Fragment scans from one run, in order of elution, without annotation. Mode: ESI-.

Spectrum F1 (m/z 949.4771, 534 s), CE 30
strong (>30%): 212.9863
medium (5-30%): 103.9815 184.1370 212.9984 213.0029 302.8396 307.7188 391.7608 396.8511 462.9776 641.1694 649.9737 845.0625 851.2017

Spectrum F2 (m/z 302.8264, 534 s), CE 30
strong (>30%): 62.1176 302.8242
medium (5-30%): 51.5193 51.8210 55.5030 57.5541 58.1775 76.2869 95.0673 97.5044 122.3753 151.5158 216.6496 260.6365

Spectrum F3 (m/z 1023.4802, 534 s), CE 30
strong (>30%): 302.8239 302.8474
medium (5-30%): 151.8053 227.2375 267.0855 281.2481 309.7636 455.7349 538.0602 674.4124 822.0275 923.6451

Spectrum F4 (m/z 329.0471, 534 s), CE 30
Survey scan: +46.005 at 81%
strong (>30%): 54.9771 68.0912 96.9916 155.0136 231.0125

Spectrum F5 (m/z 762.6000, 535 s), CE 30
strong (>30%): 302.8282 380.7967 602.6274 702.3840
medium (5-30%): 87.1202 108.9690 124.8641 189.9583 193.2155 389.7918 396.2987 447.3412 472.7218 547.7022

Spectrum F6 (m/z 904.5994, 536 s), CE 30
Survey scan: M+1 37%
strong (>30%): 206.7877 302.8347 674.3005 701.5671 827.3808
medium (5-30%): 76.1097 121.9304 206.8000 493.1679 497.5303

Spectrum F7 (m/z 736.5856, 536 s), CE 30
strong (>30%): 62.0565 100.0063 112.9365 223.1972 302.8217 302.8440 360.8730 496.8941 629.8691 712.5722

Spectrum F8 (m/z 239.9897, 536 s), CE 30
strong (>30%): 169.9861 203.9203 214.2380 224.0280 239.9897
medium (5-30%): 62.0187 139.8352 176.8977

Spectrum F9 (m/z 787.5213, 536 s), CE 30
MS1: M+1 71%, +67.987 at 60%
strong (>30%): 112.9845 302.8361 702.1028
medium (5-30%): 62.0814 73.9979 75.0683 164.1365 165.1254 271.8586 276.1874 300.7351 532.9103 717.4260

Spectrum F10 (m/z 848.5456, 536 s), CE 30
strong (>30%): 77.9067 242.9860 258.1507 276.2494 302.8372 382.8469 636.0143

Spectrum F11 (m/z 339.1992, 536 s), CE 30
strong (>30%): 61.9638 257.9945 302.8338 339.2007

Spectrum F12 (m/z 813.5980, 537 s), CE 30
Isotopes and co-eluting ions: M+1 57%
strong (>30%): 112.9845
medium (5-30%): 62.0726 68.9946 104.9951 299.3041 302.8194 302.8408 328.0910 436.4178 468.3580 473.7573 582.9897 702.2530 730.7394

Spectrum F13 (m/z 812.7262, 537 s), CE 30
strong (>30%): 302.8263 706.6150
medium (5-30%): 73.9449 128.8927 151.1731 301.1588 440.1214 464.3367 473.3562 526.6293 574.3955 610.1735 653.6276 772.1427

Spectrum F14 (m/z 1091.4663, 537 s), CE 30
strong (>30%): 302.8134 302.8365
medium (5-30%): 79.9368 190.1790 281.2482 304.8789 430.3919 706.6448 706.7178

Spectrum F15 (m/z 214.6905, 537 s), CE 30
strong (>30%): 61.9571 194.9179

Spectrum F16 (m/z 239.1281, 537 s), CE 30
strong (>30%): 195.1383 214.2625 223.0278
medium (5-30%): 53.9187 65.0736 73.0741 89.8898 169.9862 190.8040 235.1460 239.1285

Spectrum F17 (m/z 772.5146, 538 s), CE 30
strong (>30%): 54.0794 62.0771 191.2375 300.1992 302.8225 302.8434 439.1290 652.3094 701.9553
medium (5-30%): 104.8769 107.9951

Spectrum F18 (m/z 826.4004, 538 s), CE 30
strong (>30%): 97.0659 302.8367 702.0255
medium (5-30%): 62.0749 170.0266 190.2433 331.0036 387.9578 399.9660 426.7045 482.0836 582.0141 613.1678

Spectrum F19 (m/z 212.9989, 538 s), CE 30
strong (>30%): 168.9885
medium (5-30%): 118.9232 166.9930
weak (<5%): 60.9397 94.8547 112.9842 156.9323

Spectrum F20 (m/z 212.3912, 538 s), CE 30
strong (>30%): 168.9885
medium (5-30%): 112.9842 118.8938 118.9232
weak (<5%): 52.9907 78.9298 139.8392 166.9930 181.1968 200.9273

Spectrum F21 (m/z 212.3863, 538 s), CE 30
strong (>30%): 168.9885
medium (5-30%): 118.9231
weak (<5%): 95.0119 148.1254 151.9333 184.9054

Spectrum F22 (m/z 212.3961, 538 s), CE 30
strong (>30%): 168.9885
medium (5-30%): 118.9231
weak (<5%): 62.9498 68.0429 118.8940 193.7797

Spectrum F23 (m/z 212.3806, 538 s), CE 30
strong (>30%): 168.9886
medium (5-30%): 112.9843 118.9230
weak (<5%): 73.9473

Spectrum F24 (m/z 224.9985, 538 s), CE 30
strong (>30%): 111.0051 224.9987
medium (5-30%): 53.8999 62.0668 94.0132 96.0641 99.8591 135.1049 139.8959 164.8950 181.0073 203.1363

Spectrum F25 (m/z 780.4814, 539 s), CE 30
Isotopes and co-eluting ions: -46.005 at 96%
strong (>30%): 62.0715 76.9809 84.9260 152.9947 209.2481 255.2323 302.8218 302.8421 584.7553 701.8207
medium (5-30%): 103.9219

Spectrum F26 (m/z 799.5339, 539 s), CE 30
strong (>30%): 62.0696 99.1298 209.0584 213.1415 272.8740 302.8174 302.8396 464.9876 701.8044

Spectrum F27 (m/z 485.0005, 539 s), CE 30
strong (>30%): 211.1364
medium (5-30%): 167.9042 211.1246 211.1587 288.0332 288.8239 288.8445 291.1970 302.8241 323.2382

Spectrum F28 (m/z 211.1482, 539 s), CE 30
strong (>30%): 85.0723 109.0016 112.9845

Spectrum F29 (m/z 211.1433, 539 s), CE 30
strong (>30%): 62.9353 75.8911 102.0016 112.9844 201.9270

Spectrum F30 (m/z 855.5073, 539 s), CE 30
strong (>30%): 112.9845 214.9383
medium (5-30%): 66.0661 137.1228 264.1459 382.9178 436.8910 517.9855 722.1091

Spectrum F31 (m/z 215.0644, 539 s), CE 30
strong (>30%): 52.1861 58.2879 61.1282 78.3693 84.2872 84.6899 92.2578

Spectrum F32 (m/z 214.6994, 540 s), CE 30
strong (>30%): 97.0314 98.0016 111.9706

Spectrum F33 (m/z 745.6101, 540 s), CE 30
strong (>30%): 253.2170 281.2485
medium (5-30%): 62.0600 63.9151 89.9810 129.8981 211.7864 256.2228 302.8170 302.8394 314.0547 336.0915 467.7032

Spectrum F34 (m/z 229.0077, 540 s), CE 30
strong (>30%): 112.9845 182.9881
medium (5-30%): 64.9880 68.0708 68.9947 73.9199 108.9709 132.9908 214.2666

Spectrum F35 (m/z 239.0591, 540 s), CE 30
strong (>30%): 195.1386 214.9557 223.0277
medium (5-30%): 112.9843 133.1552

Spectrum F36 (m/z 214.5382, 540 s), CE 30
strong (>30%): 54.0033 61.0697 89.0652 93.9222 138.9435 206.9563

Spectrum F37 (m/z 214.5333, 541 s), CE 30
strong (>30%): 56.2616 57.4319 61.5134 68.5947 72.3112 82.9285 111.1766 134.6797 150.5150 153.3719 200.6509

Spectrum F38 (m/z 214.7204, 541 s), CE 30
strong (>30%): 54.0250 55.9683 59.0154 105.9373 129.0445

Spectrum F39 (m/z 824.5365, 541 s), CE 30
strong (>30%): 62.0749 201.7918 302.8208 302.8417 442.9749 624.0905 626.6069 694.9996 800.7867

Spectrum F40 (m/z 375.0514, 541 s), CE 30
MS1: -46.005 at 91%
strong (>30%): 212.0275 212.0434 212.0548 302.8380 329.0468
medium (5-30%): 135.8549 159.0561 212.0671 255.0278 326.8553 363.1765

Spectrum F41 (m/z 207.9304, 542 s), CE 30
strong (>30%): 56.9619 83.8780 127.0216 166.1973

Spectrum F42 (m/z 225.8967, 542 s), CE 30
strong (>30%): 65.9899 74.0715 111.9121 112.9845 126.9387 160.9748 168.0279 172.0583 174.1142

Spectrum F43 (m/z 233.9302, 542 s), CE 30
strong (>30%): 57.0521 60.9995 80.0537 87.0679 101.0582 138.0607

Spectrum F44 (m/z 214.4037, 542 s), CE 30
strong (>30%): 54.8838 75.3772 82.2255 87.5717 114.5380 143.4515 145.2635 160.4705 171.6542 176.6707

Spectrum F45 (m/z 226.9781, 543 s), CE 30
strong (>30%): 112.9845
medium (5-30%): 68.9945 158.9777
weak (<5%): 50.9951 89.0664 130.9827 209.1032

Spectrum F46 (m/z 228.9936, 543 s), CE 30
strong (>30%): 112.9845 182.9880
medium (5-30%): 68.9946 132.9908
weak (<5%): 86.0863 171.1206 176.0532 205.8770

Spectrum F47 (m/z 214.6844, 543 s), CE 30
strong (>30%): 96.1330 152.9393 172.8031

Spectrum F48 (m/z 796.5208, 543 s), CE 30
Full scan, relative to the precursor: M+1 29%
strong (>30%): 88.0142 228.2581 239.0806 240.0715 243.8705 302.8190 302.8411 355.7079 622.6082 730.3877 765.4495

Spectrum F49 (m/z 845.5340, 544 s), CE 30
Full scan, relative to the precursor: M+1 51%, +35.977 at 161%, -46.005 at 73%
strong (>30%): 212.9703
medium (5-30%): 103.0624 104.0842 302.8232 307.2651 355.2105 670.2195

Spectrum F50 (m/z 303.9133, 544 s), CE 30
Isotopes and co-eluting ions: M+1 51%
strong (>30%): 171.1060 185.0693 212.9540 212.9699 253.1665
medium (5-30%): 61.9914 124.0862 165.8062

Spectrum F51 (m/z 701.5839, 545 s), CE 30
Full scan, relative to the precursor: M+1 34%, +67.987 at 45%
strong (>30%): 52.0499 81.8950 157.8398 268.2754 302.8188 302.8389 423.2569 505.7096

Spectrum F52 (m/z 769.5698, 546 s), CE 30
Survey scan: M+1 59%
strong (>30%): 62.0674 79.8807 89.9244 98.0309 112.9846 229.0586 282.9596 300.1978 302.8224 505.9854 568.3901 652.1453 702.0560 746.9412

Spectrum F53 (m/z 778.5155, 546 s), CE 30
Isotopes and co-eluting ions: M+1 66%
strong (>30%): 302.8242 302.8466
medium (5-30%): 66.0269 121.1302 158.1684 162.8756 209.9635 220.1756 327.8287 336.7408 376.4228 452.6901 531.3058 539.0674

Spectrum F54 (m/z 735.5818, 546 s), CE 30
strong (>30%): 302.8259 702.5393
medium (5-30%): 62.0720 121.8911 142.1084 157.8863 429.7546 630.8386

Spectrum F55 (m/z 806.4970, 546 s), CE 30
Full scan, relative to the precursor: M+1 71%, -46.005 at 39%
strong (>30%): 98.0795 100.1315 281.2487 302.8347 372.2897 587.8401 712.8320 788.8411
medium (5-30%): 82.0317 91.8950 141.9230 218.7849 302.8073

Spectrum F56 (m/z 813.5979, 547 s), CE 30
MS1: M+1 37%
strong (>30%): 112.9845 162.1481 253.2168 302.8382 702.3278
medium (5-30%): 62.0857 68.9946 146.1243 204.8016 276.2120 281.2484 289.0587 367.9197 376.4448

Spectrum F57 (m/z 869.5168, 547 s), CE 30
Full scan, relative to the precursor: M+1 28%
strong (>30%): 142.9505 171.8728 225.9158 241.0107 300.7217 302.8408 578.8765 770.6814

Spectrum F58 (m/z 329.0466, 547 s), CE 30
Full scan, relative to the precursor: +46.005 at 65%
strong (>30%): 62.0634 155.0141 195.9778 231.0128 302.8234
medium (5-30%): 54.0440 112.9844 195.2478

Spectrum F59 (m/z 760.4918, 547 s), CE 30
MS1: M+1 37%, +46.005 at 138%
strong (>30%): 110.0457 121.9481 171.0101 190.1776 302.8345 452.9280 640.3077 640.5929

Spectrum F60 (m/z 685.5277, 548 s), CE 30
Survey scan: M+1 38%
strong (>30%): 78.9580 168.0423 302.8342 685.5291
medium (5-30%): 62.0689 96.0499 100.9401 102.0904 181.0479 205.9454 377.3077 400.9516 456.9248 471.2266

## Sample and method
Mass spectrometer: Thermo Q Exactive HF-X Orbitrap
Sample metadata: method: data-dependent MS2, negative mode; run type: pooled QC; chromatography: Reversed phase; Thermo Accucore C30 (150 x 2.1mm,2.6um); material: Hep3B Cells
Title: Hep3B PNPLA3 wild type and PNPLA3(I148M) lipidomics
